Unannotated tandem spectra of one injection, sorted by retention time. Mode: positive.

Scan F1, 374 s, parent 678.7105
133.0876 36
135.0589 35
147.0795 45
155.0695 45
188.0472 36
188.0663 31
206.9981 37
226.9484 100
249.1370 35
252.0256 35
287.1199 34
291.2266 36
301.1387 36
363.9753 45
365.1291 38
365.2254 37
366.1425 34
372.1451 33
380.1416 34
399.2315 32
410.2285 36
414.2729 34
433.0556 36
465.0396 37
468.8537 36
474.7971 35
504.0027 44
518.8575 31
554.3142 41
597.3161 37
598.9659 37
612.3008 41
647.1430 34
647.8924 38
661.4307 34
663.3307 34

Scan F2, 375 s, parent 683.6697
158.9641 46
170.0836 54
172.0669 64
179.1736 52
188.0524 46
244.9760 67
254.1208 46
265.1342 51
265.9579 63
301.1342 51
324.9021 51
346.1761 58
366.1305 51
379.2220 61
391.1923 100
396.1711 48
407.2306 56
415.8695 69
469.0770 46
478.8287 47
484.0376 44
484.8566 49
496.7906 46
497.0967 46
510.8602 56
515.3542 62
550.5715 57
558.7825 52
570.8657 51
572.3167 47
602.0712 53
608.9559 52
620.7637 56
640.9706 47
680.2414 54
680.9318 53

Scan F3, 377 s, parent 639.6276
51.0158 75
107.9665 87
132.9856 78
133.9857 83
135.0427 87
171.0688 67
199.0896 92
215.0921 83
241.0838 100
245.0455 72
256.3052 77
271.9204 70
273.0273 87
278.1875 70
292.2340 73
293.2452 67
303.1427 95
308.1546 97
315.9159 70
319.1854 83
359.2150 80
364.8642 73
369.1797 78
436.1295 90
473.3066 77
499.8387 75
501.3792 75
514.5648 75
581.0818 77
595.2751 68
619.9370 85
632.2254 68
637.2769 75
637.3594 75
637.4576 83
637.8870 75

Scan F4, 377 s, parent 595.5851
118.0590 43
155.0720 41
171.0578 68
186.1066 49
219.0972 41
220.8622 60
231.0528 46
235.0872 43
243.1245 37
282.9774 49
302.8782 54
305.9961 68
307.1319 38
371.1783 52
404.0850 48
438.8183 42
469.2372 38
501.1030 47
509.2679 100
510.7800 63
517.0098 44
523.2855 33
562.3640 38
572.5223 43
593.3831 48

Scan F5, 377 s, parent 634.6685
100.0211 44
135.0011 40
155.0844 47
158.9608 47
186.1446 53
202.1001 57
210.9881 40
215.0892 47
216.9200 46
219.0972 47
219.1208 47
226.9461 42
245.0580 42
247.2059 43
254.1371 44
309.0915 48
319.2245 43
340.2964 48
347.1770 40
350.8872 44
362.9245 66
433.1798 45
452.1955 42
491.9421 44
494.8993 46
506.7717 48
531.9756 42
553.2969 50
557.0677 41
560.8408 42
591.1651 42
601.1062 60
617.4362 100
618.4366 41
633.1113 43
633.1664 41

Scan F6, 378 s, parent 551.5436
97.9898 55
112.0237 56
122.9743 46
143.0647 70
143.0889 55
171.0666 56
188.0588 49
191.9781 63
219.0966 48
249.9957 45
259.1105 49
273.0607 48
287.1474 47
288.9255 45
291.2421 52
293.0924 52
301.1384 52
325.2118 45
350.8804 69
386.1798 45
406.9027 56
409.1577 45
409.9027 73
410.9146 51
419.1563 69
447.2379 53
451.4984 53
471.0274 100
472.0268 60
472.9871 47
481.6998 61
505.0450 65
518.2512 49
520.1011 48
547.9739 65
549.9615 70

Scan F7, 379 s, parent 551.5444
112.0187 36
143.0628 100
144.0570 28
181.0034 35
188.0503 70
188.9792 27
189.9739 28
191.9755 32
199.0981 37
219.0947 57
227.1283 30
242.9292 31
254.1344 35
264.1413 27
271.0749 28
288.9185 36
295.1093 29
301.1427 46
303.1524 28
309.1760 30
375.0458 34
395.9547 32
409.9269 28
449.0493 45
450.7418 38
451.0291 28
465.2445 48
467.3562 29
468.1610 28
473.1888 33
490.4875 28
494.2850 28
519.0896 28
548.9770 31
549.1548 33
549.9617 52

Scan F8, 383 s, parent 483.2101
144.0380 4
145.0141 4
179.0020 5
188.0535 10
196.9903 5
202.0590 4
208.9011 4
238.0444 4
239.0402 8
241.0844 6
359.1933 5
375.8443 5
397.6992 4
404.3621 4
425.0805 5
441.3367 4
447.0678 100
448.0690 36
449.0645 53
450.0683 22
451.0641 5
467.1759 5

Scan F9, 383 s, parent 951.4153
447.0676 42
448.0693 23
449.0649 81
450.0681 25
451.0646 32
452.0629 13
483.0433 26
484.0483 12
485.0431 100
486.0457 46
487.0386 95
488.0423 26
489.0355 21
490.0380 9

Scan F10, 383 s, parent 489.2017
50.8966 8
143.0200 9
145.0202 15
146.0310 9
155.0774 8
171.0186 8
174.0414 10
188.0524 23
189.0553 13
190.0540 12
203.0608 8
225.9668 9
240.0381 8
242.0367 8
269.1260 9
287.0566 8
288.9192 13
309.1728 8
350.8025 9
362.6866 10
365.1589 9
377.9226 8
385.8282 8
391.1074 8
392.1071 10
413.2605 8
424.1743 8
429.0809 8
448.0700 26
449.0633 100
450.0683 79
451.0626 72
452.0642 42
486.0408 39
486.8940 10
487.0383 69

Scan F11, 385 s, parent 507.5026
73.0597 100
111.0447 52
134.0923 57
141.0519 78
171.0705 88
183.0973 78
197.1303 58
210.0016 76
215.0873 57
219.0599 55
219.0889 58
230.0447 52
243.1255 69
249.0659 60
262.0085 54
271.1477 57
273.1437 66
334.2169 61
375.1894 52
381.1953 61
393.1020 67
413.0281 67
421.2104 99
422.2355 57
433.1404 58
435.2302 55
444.0517 69
445.0408 55
464.5697 75
469.0316 66
472.1405 67
475.0404 43
505.3140 64

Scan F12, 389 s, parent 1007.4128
184.0983 8
207.0068 10
223.9994 11
279.9497 8
391.1013 12
395.0758 9
427.0836 17
446.0599 9
447.0662 62
448.0655 18
449.0110 10
449.0597 24
450.0746 9
464.0749 9
477.0089 9
478.1421 9
483.0470 53
484.0499 14
485.0380 28
499.0068 21
500.0111 13
501.0036 27
509.0377 77
510.0375 25
511.0343 100
512.0356 17
519.0329 14
545.0081 30
547.0067 47
548.0101 29
549.0114 14
551.0255 16
553.0247 13
776.0515 9
943.0864 11
1005.0667 14

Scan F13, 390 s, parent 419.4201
112.0429 75
145.0406 68
149.0219 68
155.0032 95
165.1254 90
188.0541 71
229.1550 85
232.0227 100
277.1573 68
292.9057 80
293.1316 71
333.1662 68
334.1804 75
344.1003 83
353.2073 66
362.1605 75
373.6721 85
397.1800 63
417.2242 63

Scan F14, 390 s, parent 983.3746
173.0200 7
188.0529 13
190.9489 4
226.9507 4
268.1308 10
280.0194 4
281.0189 6
309.0146 9
344.9683 5
353.1364 9
358.0953 4
389.1071 31
390.1048 5
391.1018 11
400.0315 7
401.0337 6
402.0317 5
415.0551 39
416.0548 7
417.0570 9
425.0856 11
426.0804 6
427.0803 7
428.0940 4
451.0299 7
452.0267 5
453.0377 5
487.0068 100
488.0070 20
489.0058 82
490.0065 23
491.0012 27
522.9788 14
524.9774 9
526.9807 4

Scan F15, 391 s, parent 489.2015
129.0116 6
135.0963 7
138.0942 7
147.0413 7
147.1925 6
180.9998 7
182.0009 13
183.9984 8
188.0506 32
189.0588 14
206.9872 11
210.9909 7
226.9580 6
240.0413 9
254.9983 9
268.1378 8
269.9853 7
276.9252 7
326.3291 7
338.3509 7
340.1102 7
378.1278 7
389.1108 7
399.3757 6
429.0864 11
442.1984 7
443.2996 6
448.0707 17
449.0618 74
449.8513 7
450.0670 58
450.2355 7
451.0623 100
452.0650 23
486.0447 50
487.0365 85

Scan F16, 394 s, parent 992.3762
143.0866 11
173.0190 12
311.0002 13
312.1223 11
377.2149 10
389.1131 14
390.1073 12
391.0973 12
399.9443 10
401.0269 15
402.0281 13
415.0506 13
417.0440 11
427.0897 10
441.8634 11
447.0613 11
458.9924 11
485.0496 11
487.0121 22
489.0076 39
490.0075 29
491.0028 100
491.8416 9
492.0071 30
493.0042 26
494.0093 16
496.0077 11
499.0926 9
524.1619 10
524.9777 14
526.9813 13
554.0901 11
598.3293 12
609.7786 10
711.6400 9
810.0721 11

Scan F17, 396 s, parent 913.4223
180.9901 8
181.0089 7
205.0591 8
219.0918 7
367.1835 7
389.0635 7
389.1041 7
413.0813 40
414.0814 25
415.0786 57
416.0924 9
417.0712 11
445.0776 8
447.0703 44
448.0700 26
448.2613 7
449.0617 100
450.0603 33
451.0569 65
451.1172 7
452.0626 31
452.1627 8
453.0516 40
453.2932 13
454.2979 8
456.2128 9
483.0424 31
484.0431 15
485.0417 73
486.0432 25
487.0416 41
488.0410 7
636.8033 7
701.3893 7
767.7373 7
850.9058 7

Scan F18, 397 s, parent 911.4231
149.0412 5
154.0715 6
208.9937 5
239.0618 5
249.2696 5
271.2259 5
281.1301 5
362.9330 5
379.2081 6
391.0964 7
392.1102 5
413.0835 80
414.0843 22
415.0813 45
416.0779 11
417.0783 17
447.0670 62
448.0706 25
449.0600 89
450.0651 44
451.0559 100
452.0548 26
453.0541 36
454.0627 7
483.0428 73
484.0473 10
485.0397 79
485.1743 5
486.0460 12
487.0369 23
488.0332 8
489.0392 5
490.0606 5
716.7830 5
780.5663 5
854.8871 5

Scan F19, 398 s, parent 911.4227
131.0264 7
167.0896 7
202.0641 7
206.9998 8
235.0846 7
241.0873 8
288.9171 10
347.2221 7
389.1149 10
391.1006 7
393.9456 7
413.0828 56
414.0812 13
415.0805 62
415.1529 7
417.0851 13
420.8895 6
447.0648 59
448.0731 18
449.0616 100
450.0660 14
451.0566 82
451.1771 14
451.2641 7
452.0580 8
453.0530 20
454.0601 8
455.0489 6
455.3034 7
478.4732 8
483.0442 48
484.0472 13
485.0419 42
486.0402 26
487.0390 15
488.0359 8

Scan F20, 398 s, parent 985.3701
173.0192 8
188.0093 8
189.0531 7
202.0635 7
208.9987 7
281.0165 6
309.0058 7
311.0076 8
353.1302 8
360.6918 5
389.1070 8
390.1063 7
391.1031 8
393.1088 5
400.0257 8
401.0299 13
402.0374 7
403.0448 6
415.0551 16
416.0592 13
417.0525 14
425.0900 15
427.0845 6
433.0646 9
487.0091 69
488.0092 24
489.0029 100
490.0079 19
490.9987 21
492.0019 6
492.5566 5
493.0013 7
520.2736 5
522.9849 11
524.9818 7
525.9872 6

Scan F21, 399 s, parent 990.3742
209.9982 7
240.1335 7
268.1277 10
283.0125 10
309.0060 9
322.0543 7
353.1334 8
355.1314 7
358.0022 8
389.0646 9
389.1113 23
390.1116 17
401.0436 10
415.0529 9
417.0533 9
417.0877 7
418.0513 10
426.0910 9
427.0785 8
429.0750 7
449.0608 9
486.9637 21
487.0068 23
487.7765 6
488.0064 11
489.0054 100
489.0940 7
490.0057 41
491.0015 78
492.0046 24
492.9980 23
524.9777 8
526.9869 7
527.9850 6
531.1370 7
561.2472 7

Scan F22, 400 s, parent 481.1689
143.0227 4
149.0166 5
179.0037 7
188.0510 14
189.0530 5
206.9988 10
219.0903 5
231.0440 4
245.0832 5
256.9335 4
311.1314 4
349.0747 6
387.0521 5
389.1062 4
417.2353 4
419.9142 5
444.0617 5
445.0251 12
446.0436 4
447.0230 16
447.0661 100
448.0685 27
449.0633 32
462.1822 4
478.7896 5
479.2830 11
479.4485 4

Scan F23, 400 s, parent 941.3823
389.1081 7
445.0291 5
447.0226 4
447.0667 77
448.0698 14
449.0638 38
450.0664 9
481.0031 7
483.0433 100
484.0443 18
485.0410 64
486.0419 12
487.0395 9

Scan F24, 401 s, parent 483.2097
188.0519 6
425.0913 5
445.0266 6
447.0668 100
448.0706 26
449.0648 59
450.0645 12

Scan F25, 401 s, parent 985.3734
97.9347 6
188.0533 11
219.0967 14
226.9550 6
245.0774 8
284.0184 9
289.9534 6
309.0074 9
310.0167 6
311.0021 6
339.1017 6
353.1247 23
373.0411 6
387.0931 9
389.1101 34
391.1031 16
401.0386 11
403.0327 10
415.0515 29
417.0502 12
418.0524 13
425.0872 11
427.0871 8
429.0823 6
453.0227 9
454.0183 6
487.0089 100
488.0143 21
489.0049 97
490.0124 32
491.0020 40
492.0048 9
522.9777 10
524.9777 12
687.4413 6
902.8804 7

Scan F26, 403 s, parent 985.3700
134.0966 5
166.0893 10
171.0202 8
202.0653 5
216.9645 6
238.9940 5
262.0808 8
296.0982 6
358.0438 5
387.0995 6
389.1044 24
389.1743 6
390.1129 11
391.1060 10
392.1134 6
401.0320 9
403.0323 10
409.1297 6
415.0542 22
416.0604 10
417.0543 11
425.0865 11
438.0318 6
487.0064 67
488.0049 25
489.0058 100
490.0088 34
491.0038 24
492.0046 11
492.9998 6
516.1470 6
522.9892 6
524.9796 15
525.9771 7
526.2323 8
801.2946 8

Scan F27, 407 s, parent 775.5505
170.0424 8
217.0755 7
233.9081 7
241.0747 8
306.9892 9
313.2019 7
315.2295 100
316.2329 15
317.1836 7
333.2559 7
348.2014 8
387.2085 7
421.9267 7
436.1714 7
437.0612 7
447.0650 43
448.0719 7
449.0641 22
450.0714 9
471.0238 7
474.2728 7
477.3460 7
481.0259 10
483.0394 59
484.0495 20
485.0385 50
486.0417 7
487.0330 20
488.0547 8
489.0407 7
514.7864 7
539.6177 9
562.8884 8
620.7403 7
676.4025 7
771.5117 7

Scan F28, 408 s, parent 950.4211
188.0471 4
208.9947 5
391.1057 6
392.1064 5
410.0187 4
425.0959 5
447.0654 41
448.0706 19
449.0627 70
450.0660 28
451.0606 42
452.0603 6
483.0425 33
484.0471 20
485.0411 100
486.0446 23
487.0388 80
488.0369 19
489.0335 13
490.0324 6

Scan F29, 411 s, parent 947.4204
447.0666 34
448.0700 8
449.0655 34
450.0658 11
451.0634 9
483.0439 75
484.0469 23
485.0420 100
486.0442 23
487.0382 49
488.0406 10
489.0386 5

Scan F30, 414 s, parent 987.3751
57.9451 9
122.1498 9
166.0820 7
171.0181 13
188.0491 13
202.0585 18
273.1450 8
281.0110 14
291.0336 7
309.0087 12
353.1258 11
389.1045 18
390.1101 15
391.0990 13
401.0343 10
402.0261 8
415.0500 24
416.0536 16
416.0865 9
417.0486 11
418.0583 11
425.0788 10
427.0839 8
447.0615 8
453.0372 10
487.0044 78
488.0092 17
489.0042 100
490.0079 23
491.0027 39
492.0168 11
492.9886 10
525.9741 9
526.9769 9
925.6671 8
985.0320 9

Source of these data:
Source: Cyanobacteria
Instrument: maXis
Preparation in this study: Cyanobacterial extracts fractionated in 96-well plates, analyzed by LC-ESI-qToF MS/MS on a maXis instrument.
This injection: method: LC-ESI-qToF MS/MS, maXis
Title: Cyanobacteria
